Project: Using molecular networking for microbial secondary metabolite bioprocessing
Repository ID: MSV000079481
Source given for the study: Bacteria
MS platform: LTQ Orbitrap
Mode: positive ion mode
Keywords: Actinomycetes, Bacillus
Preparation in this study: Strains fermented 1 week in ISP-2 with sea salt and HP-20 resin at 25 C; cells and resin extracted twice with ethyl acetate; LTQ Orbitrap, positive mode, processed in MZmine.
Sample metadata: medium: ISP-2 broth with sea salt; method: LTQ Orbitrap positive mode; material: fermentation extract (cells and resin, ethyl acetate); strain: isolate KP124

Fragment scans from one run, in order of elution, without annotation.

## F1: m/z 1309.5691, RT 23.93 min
Top (above 70% of base peak): m/z 603.264 / 689.301 / 775.336 / 1223.529
High (30-70%): m/z 431.191 / 517.228 / 861.373 / 947.409 / 1033.446 / 1119.483 / 1205.518
Mid (10-30%): m/z 621.275 / 671.292 / 707.311 / 757.325 / 793.348 / 843.364 / 879.384 / 929.398 / 965.420 / 1051.462 / 1096.354

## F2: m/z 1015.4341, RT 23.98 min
Top (above 70% of base peak): m/z 653.277 / 739.313 / 825.350 / 911.387
High (30-70%): m/z 453.173 / 481.204 / 557.220 / 567.241 / 643.257 / 729.292 / 815.329 / 826.353 / 901.366 / 912.390
Mid (10-30%): m/z 273.819 / 367.136 / 539.209 / 625.247 / 654.280 / 730.296 / 740.316 / 816.332

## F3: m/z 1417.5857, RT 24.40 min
Top (above 70% of base peak): m/z 711.282 / 797.319 / 883.355 / 969.391 / 1055.428 / 1141.464 / 1227.500 / 1313.537 / 1331.548
High (30-70%): m/z 539.209 / 625.246 / 815.329 / 901.366 / 987.401 / 1056.431 / 1073.438 / 1142.469 / 1159.475 / 1228.504 / 1245.512 / 1314.541 / 1332.551

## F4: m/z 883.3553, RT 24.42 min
Top (above 70% of base peak): m/z 539.209 / 625.246 / 711.282 / 797.319
High (30-70%): m/z 273.818 / 453.173 / 798.322
Mid (10-30%): m/z 281.099 / 367.137 / 540.213 / 626.249 / 712.285
Low (below 10%): m/z 251.839 / 264.104 / 284.078 / 289.685 / 328.932 / 447.711 / 454.176 / 529.683 / 644.706 / 788.919

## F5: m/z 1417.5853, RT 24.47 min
Top (above 70% of base peak): m/z 711.283 / 797.319 / 883.356 / 969.392 / 1055.429 / 1141.465 / 1227.501 / 1313.538 / 1331.549
High (30-70%): m/z 539.210 / 625.247 / 815.330 / 901.366 / 987.402 / 1056.432 / 1073.438 / 1142.469 / 1159.475 / 1228.505 / 1245.513 / 1314.542 / 1332.551

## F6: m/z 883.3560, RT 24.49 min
Top (above 70% of base peak): m/z 625.246 / 711.281 / 797.318
High (30-70%): m/z 273.818 / 453.172 / 539.209
Mid (10-30%): m/z 367.136 / 540.211 / 626.247 / 644.697 / 712.286 / 798.324
Low (below 10%): m/z 251.836 / 264.104 / 281.099 / 285.029 / 334.931 / 447.706 / 454.175 / 655.399 / 805.181 / 840.740

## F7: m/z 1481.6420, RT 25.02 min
Top (above 70% of base peak): m/z 603.264 / 689.301 / 775.337 / 861.375 / 947.410 / 1395.603
High (30-70%): m/z 517.228 / 671.291 / 757.326 / 843.362 / 1033.446 / 1119.484 / 1205.520 / 1291.556 / 1377.593
Mid (10-30%): m/z 431.191 / 793.348 / 879.386 / 929.402 / 965.418 / 1051.458 / 1137.494

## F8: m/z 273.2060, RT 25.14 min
Top (above 70% of base peak): m/z 259.190
High (30-70%): m/z 203.127 / 217.143
Mid (10-30%): m/z 185.117
Low (below 10%): m/z 139.112 / 149.096

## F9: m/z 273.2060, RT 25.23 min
Top (above 70% of base peak): m/z 259.190
High (30-70%): m/z 203.127 / 217.143
Mid (10-30%): m/z 185.117
Low (below 10%): m/z 139.112 / 149.096

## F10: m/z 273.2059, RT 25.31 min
Top (above 70% of base peak): m/z 259.190
High (30-70%): m/z 217.143
Mid (10-30%): m/z 203.127
Low (below 10%): m/z 139.112 / 149.096 / 185.117

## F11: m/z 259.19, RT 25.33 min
Top (above 70% of base peak): m/z 259.190
High (30-70%): m/z 203.127
Mid (10-30%): m/z 185.117 / 204.161
Low (below 10%): m/z 67.046 / 78.093 / 81.005 / 102.115 / 152.925 / 159.068 / 161.170 / 161.824 / 164.827 / 198.974 / 204.076 / 212.762 / 233.916 / 238.808 / 251.827

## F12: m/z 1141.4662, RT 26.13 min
Top (above 70% of base peak): m/z 625.247 / 711.283 / 797.319 / 883.356 / 969.392 / 1055.429
High (30-70%): m/z 453.173 / 539.210 / 798.322 / 884.360 / 970.396 / 1056.431
Mid (10-30%): m/z 367.136 / 540.213 / 626.250 / 712.286 / 974.106 / 1097.720
Low (below 10%): m/z 328.916 / 454.176 / 644.675 / 1130.739

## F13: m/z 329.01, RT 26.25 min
Top (above 70% of base peak): m/z 252.997
High (30-70%): m/z 174.992 / 251.000
Mid (10-30%): m/z 98.984 / 176.989 / 204.163 / 273.818
Low (below 10%): m/z 252.003 / 284.077

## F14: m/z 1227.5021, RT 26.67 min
Top (above 70% of base peak): m/z 711.282 / 797.319 / 883.355 / 969.391 / 1055.428 / 1141.464
High (30-70%): m/z 453.173 / 539.210 / 625.246 / 798.322 / 884.359 / 970.395 / 1056.431 / 1142.469
Mid (10-30%): m/z 367.136 / 540.213 / 626.249 / 712.286 / 974.106 / 1097.959
Low (below 10%): m/z 454.175 / 644.672

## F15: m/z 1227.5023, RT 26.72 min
Top (above 70% of base peak): m/z 625.247 / 711.283 / 797.320 / 883.356 / 969.392 / 1055.429 / 1141.465
High (30-70%): m/z 453.174 / 539.210 / 798.322 / 884.360 / 970.397 / 1056.432 / 1142.470
Mid (10-30%): m/z 367.137 / 626.251 / 712.288 / 1098.204
Low (below 10%): m/z 540.214 / 973.879 / 974.064 / 974.153

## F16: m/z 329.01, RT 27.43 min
Top (above 70% of base peak): m/z 252.997
High (30-70%): m/z 251.000
Mid (10-30%): m/z 98.984 / 174.992 / 176.989 / 204.170
Low (below 10%): m/z 204.256 / 252.004 / 271.916 / 272.199 / 272.228 / 272.291 / 273.817 / 284.079

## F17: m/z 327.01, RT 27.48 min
Top (above 70% of base peak): m/z 251.000
Mid (10-30%): m/z 174.992 / 204.167 / 273.818
Low (below 10%): m/z 98.984

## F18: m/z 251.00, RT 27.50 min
Top (above 70% of base peak): m/z 98.984 / 174.992
High (30-70%): m/z 204.166
Low (below 10%): m/z 57.956 / 161.183 / 198.992 / 204.082 / 204.111 / 204.251 / 207.935 / 233.936

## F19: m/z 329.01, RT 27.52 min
Top (above 70% of base peak): m/z 252.997
High (30-70%): m/z 174.992 / 251.000
Mid (10-30%): m/z 98.984 / 176.989 / 204.163 / 273.818
Low (below 10%): m/z 161.184 / 204.079 / 204.247 / 251.851 / 252.003 / 284.078 / 310.274

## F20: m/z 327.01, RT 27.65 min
Top (above 70% of base peak): m/z 251.000
Mid (10-30%): m/z 174.992 / 204.163 / 273.818
Low (below 10%): m/z 98.984

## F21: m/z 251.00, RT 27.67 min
Top (above 70% of base peak): m/z 98.984 / 174.992
High (30-70%): m/z 204.164
Low (below 10%): m/z 65.051 / 96.961 / 104.932 / 109.025 / 131.953 / 145.038 / 151.150 / 158.142 / 161.177 / 193.003 / 198.984 / 216.188 / 241.125

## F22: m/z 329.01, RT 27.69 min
Top (above 70% of base peak): m/z 252.997
High (30-70%): m/z 174.992 / 251.000
Mid (10-30%): m/z 98.984 / 176.989 / 204.165 / 273.818
Low (below 10%): m/z 204.081 / 251.849 / 252.003 / 264.103

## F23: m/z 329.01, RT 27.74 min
Top (above 70% of base peak): m/z 252.997
High (30-70%): m/z 174.992 / 251.000
Mid (10-30%): m/z 98.984 / 176.989 / 204.167 / 273.818
Low (below 10%): m/z 198.992 / 204.083 / 251.847 / 252.003 / 264.102 / 284.077

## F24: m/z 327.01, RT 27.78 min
Top (above 70% of base peak): m/z 251.000
High (30-70%): m/z 174.992
Mid (10-30%): m/z 204.166
Low (below 10%): m/z 98.984 / 204.081 / 272.302 / 273.819

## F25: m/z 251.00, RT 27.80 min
Top (above 70% of base peak): m/z 98.984 / 174.992
High (30-70%): m/z 204.165
Low (below 10%): m/z 83.890 / 89.997 / 100.931 / 120.162 / 153.093 / 163.099 / 198.992 / 204.082 / 204.248 / 213.182 / 247.939

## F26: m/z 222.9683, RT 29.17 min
Top (above 70% of base peak): m/z 160.976
Mid (10-30%): m/z 98.984 / 125.000 / 204.164
Low (below 10%): m/z 139.185 / 161.182 / 198.990 / 204.079 / 204.249

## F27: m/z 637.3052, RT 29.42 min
Top (above 70% of base peak): m/z 581.241
Mid (10-30%): m/z 525.179 / 582.246

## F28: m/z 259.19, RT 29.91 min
Top (above 70% of base peak): m/z 259.190
High (30-70%): m/z 203.127
Mid (10-30%): m/z 185.117 / 204.161
Low (below 10%): m/z 104.970 / 161.188 / 195.115 / 199.001 / 204.247 / 209.191 / 214.099 / 215.770 / 228.040 / 243.724 / 251.856

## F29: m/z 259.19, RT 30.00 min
Top (above 70% of base peak): m/z 259.190
High (30-70%): m/z 203.127
Mid (10-30%): m/z 204.164
Low (below 10%): m/z 62.955 / 73.032 / 102.040 / 137.891 / 142.046 / 150.057 / 154.083 / 156.146 / 161.184 / 161.199 / 181.856 / 185.117 / 204.248 / 211.166 / 212.895 / 226.859 / 244.945

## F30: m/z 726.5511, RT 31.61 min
Top (above 70% of base peak): m/z 708.539
High (30-70%): m/z 273.818
Mid (10-30%): m/z 204.164 / 546.486
Low (below 10%): m/z 198.991 / 204.080 / 204.248 / 251.846 / 264.104 / 265.749 / 284.080 / 302.297 / 320.769 / 328.942 / 447.727 / 451.047 / 489.451 / 564.488 / 577.587 / 644.726 / 691.954 / 718.204

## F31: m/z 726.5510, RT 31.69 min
Top (above 70% of base peak): m/z 708.539
Mid (10-30%): m/z 204.163 / 546.487
Low (below 10%): m/z 204.247 / 251.828 / 272.149 / 273.818 / 284.078 / 644.680

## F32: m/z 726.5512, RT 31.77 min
Top (above 70% of base peak): m/z 708.539
Mid (10-30%): m/z 204.166 / 273.818 / 546.487
Low (below 10%): m/z 644.684

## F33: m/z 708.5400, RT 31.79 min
Top (above 70% of base peak): m/z 510.465 / 528.476
High (30-70%): m/z 204.169 / 273.818 / 546.486
Mid (10-30%): m/z 204.160 / 204.178 / 252.232 / 276.269 / 284.078 / 328.918 / 366.299 / 530.491 / 644.682
Low (below 10%): m/z 204.253 / 251.828 / 265.708 / 440.331 / 447.698 / 482.473 / 616.921 / 685.360

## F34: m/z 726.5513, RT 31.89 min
Top (above 70% of base peak): m/z 708.538
Mid (10-30%): m/z 546.487 / 709.541
Low (below 10%): m/z 204.164 / 547.489

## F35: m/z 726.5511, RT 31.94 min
Top (above 70% of base peak): m/z 708.538
Mid (10-30%): m/z 546.487 / 709.541
Low (below 10%): m/z 204.161 / 273.818 / 547.489 / 564.498

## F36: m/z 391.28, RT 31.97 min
Top (above 70% of base peak): m/z 149.023
High (30-70%): m/z 204.162
Mid (10-30%): m/z 167.034 / 279.158
Low (below 10%): m/z 187.866 / 198.991 / 202.188 / 204.077 / 204.247 / 271.741 / 271.885 / 271.934 / 271.966 / 272.018 / 272.076 / 272.212 / 272.306 / 272.337 / 273.053 / 273.818 / 284.077 / 321.356

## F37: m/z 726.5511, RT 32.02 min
Top (above 70% of base peak): m/z 708.538
Mid (10-30%): m/z 546.487 / 709.541
Low (below 10%): m/z 204.162 / 273.818 / 547.491

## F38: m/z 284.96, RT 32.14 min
Top (above 70% of base peak): m/z 222.968
High (30-70%): m/z 204.162 / 273.818
Mid (10-30%): m/z 125.000 / 160.976 / 186.992
Low (below 10%): m/z 70.965 / 108.897 / 131.852 / 199.033 / 200.069 / 204.077 / 204.245 / 216.923 / 240.887 / 244.940 / 245.863 / 250.272 / 264.104 / 267.762 / 268.283

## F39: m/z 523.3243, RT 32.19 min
Top (above 70% of base peak): m/z 463.302
Mid (10-30%): m/z 204.162 / 273.818 / 365.265 / 464.305
Low (below 10%): m/z 284.079 / 366.269 / 403.281

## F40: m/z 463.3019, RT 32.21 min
Top (above 70% of base peak): m/z 403.281
High (30-70%): m/z 273.818
Mid (10-30%): m/z 204.165 / 381.299 / 404.284
Low (below 10%): m/z 134.002 / 198.988 / 204.157 / 204.178 / 251.843 / 264.104 / 284.077 / 328.938 / 394.209

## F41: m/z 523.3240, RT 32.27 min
Top (above 70% of base peak): m/z 463.302
Mid (10-30%): m/z 365.265 / 403.281 / 464.305
Low (below 10%): m/z 204.163 / 273.818 / 366.269

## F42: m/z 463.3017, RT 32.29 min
Top (above 70% of base peak): m/z 403.281
Mid (10-30%): m/z 273.818 / 404.284
Low (below 10%): m/z 204.163 / 381.299

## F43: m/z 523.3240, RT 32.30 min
Top (above 70% of base peak): m/z 463.302
Mid (10-30%): m/z 365.265 / 464.305
Low (below 10%): m/z 204.161 / 273.818 / 366.269 / 403.281 / 465.307

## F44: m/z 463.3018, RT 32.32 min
Top (above 70% of base peak): m/z 403.281
Mid (10-30%): m/z 204.163 / 273.818 / 404.284
Low (below 10%): m/z 381.299

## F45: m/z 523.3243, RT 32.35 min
Top (above 70% of base peak): m/z 463.301
Mid (10-30%): m/z 365.265 / 464.305
Low (below 10%): m/z 204.161 / 273.818 / 366.269 / 403.280

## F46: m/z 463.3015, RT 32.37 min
Top (above 70% of base peak): m/z 403.281
Mid (10-30%): m/z 204.162 / 381.299 / 404.284
Low (below 10%): m/z 198.082 / 198.985 / 204.078 / 204.175 / 204.180 / 272.102 / 272.142 / 272.195 / 272.248 / 272.288 / 273.817 / 284.078 / 300.756 / 328.934 / 447.716

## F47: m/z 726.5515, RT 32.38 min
Top (above 70% of base peak): m/z 708.538
High (30-70%): m/z 273.818
Mid (10-30%): m/z 204.160 / 546.486
Low (below 10%): m/z 204.245 / 249.759 / 251.839 / 264.104 / 284.078 / 301.773 / 318.306 / 328.931 / 357.334 / 418.174 / 447.711 / 516.981 / 517.062 / 549.600 / 578.590 / 581.714 / 644.706 / 651.880

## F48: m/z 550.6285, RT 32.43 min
Top (above 70% of base peak): m/z 298.346
High (30-70%): m/z 204.161 / 273.818 / 439.265
Mid (10-30%): m/z 204.245 / 299.349 / 327.139
Low (below 10%): m/z 165.094 / 184.957 / 198.983 / 223.268 / 225.831 / 251.839 / 264.103 / 275.108 / 284.077 / 309.087 / 328.921 / 328.932 / 353.213 / 432.438 / 447.718

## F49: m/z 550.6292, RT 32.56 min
Top (above 70% of base peak): m/z 298.346
High (30-70%): m/z 204.158 / 273.818 / 439.265
Mid (10-30%): m/z 204.242 / 284.079 / 299.351
Low (below 10%): m/z 142.039 / 151.833 / 155.069 / 174.849 / 204.073 / 228.176 / 247.270 / 265.754 / 273.041 / 283.129 / 319.106 / 327.140 / 368.229

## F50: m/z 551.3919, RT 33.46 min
Top (above 70% of base peak): m/z 439.265
Mid (10-30%): m/z 327.140 / 440.269
Low (below 10%): m/z 204.160 / 215.015 / 273.818 / 328.143

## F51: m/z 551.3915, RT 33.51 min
Top (above 70% of base peak): m/z 439.265
Mid (10-30%): m/z 327.140 / 440.268
Low (below 10%): m/z 204.161 / 273.818

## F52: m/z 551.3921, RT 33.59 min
Top (above 70% of base peak): m/z 439.265
Mid (10-30%): m/z 327.140 / 440.268
Low (below 10%): m/z 215.016 / 273.818 / 328.144

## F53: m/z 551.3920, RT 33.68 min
Top (above 70% of base peak): m/z 439.265
Mid (10-30%): m/z 327.140 / 440.268
Low (below 10%): m/z 215.016 / 328.144

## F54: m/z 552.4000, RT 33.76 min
Top (above 70% of base peak): m/z 439.265
Mid (10-30%): m/z 327.140 / 440.269
Low (below 10%): m/z 328.144

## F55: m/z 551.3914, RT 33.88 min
Top (above 70% of base peak): m/z 439.265
Mid (10-30%): m/z 327.140 / 440.269
Low (below 10%): m/z 273.818

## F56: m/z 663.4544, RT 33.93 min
Top (above 70% of base peak): m/z 607.389
High (30-70%): m/z 551.327
Mid (10-30%): m/z 204.162
Low (below 10%): m/z 204.077 / 251.841 / 273.818 / 284.078 / 328.934 / 495.261 / 608.392 / 644.711

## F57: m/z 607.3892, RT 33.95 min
Top (above 70% of base peak): m/z 551.327
Mid (10-30%): m/z 204.160 / 273.818 / 495.265
Low (below 10%): m/z 161.174 / 204.245 / 284.079

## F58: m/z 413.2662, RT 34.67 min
Top (above 70% of base peak): m/z 301.140
High (30-70%): m/z 204.160 / 273.818
Mid (10-30%): m/z 302.143
Low (below 10%): m/z 139.164 / 161.187 / 189.172 / 198.997 / 204.075 / 204.246 / 219.067 / 220.214 / 223.980 / 264.105 / 284.076 / 298.096 / 311.242 / 328.958 / 338.736 / 342.165 / 361.726

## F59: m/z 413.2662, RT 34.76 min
Top (above 70% of base peak): m/z 301.140
High (30-70%): m/z 204.159 / 273.818
Mid (10-30%): m/z 302.143
Low (below 10%): m/z 103.082 / 109.100 / 117.085 / 151.010 / 161.197 / 168.901 / 189.016 / 198.973 / 199.005 / 208.912 / 212.039 / 225.841 / 264.104 / 284.077 / 293.006 / 325.391 / 363.323 / 387.453

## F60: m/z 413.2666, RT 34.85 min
Top (above 70% of base peak): m/z 301.140
High (30-70%): m/z 204.164 / 273.818
Mid (10-30%): m/z 302.143 / 328.956
Low (below 10%): m/z 109.103 / 161.189 / 204.080 / 215.148 / 240.955 / 244.945 / 251.858 / 257.910 / 264.102 / 266.929 / 271.944 / 272.056 / 275.183 / 284.078 / 314.754 / 355.246
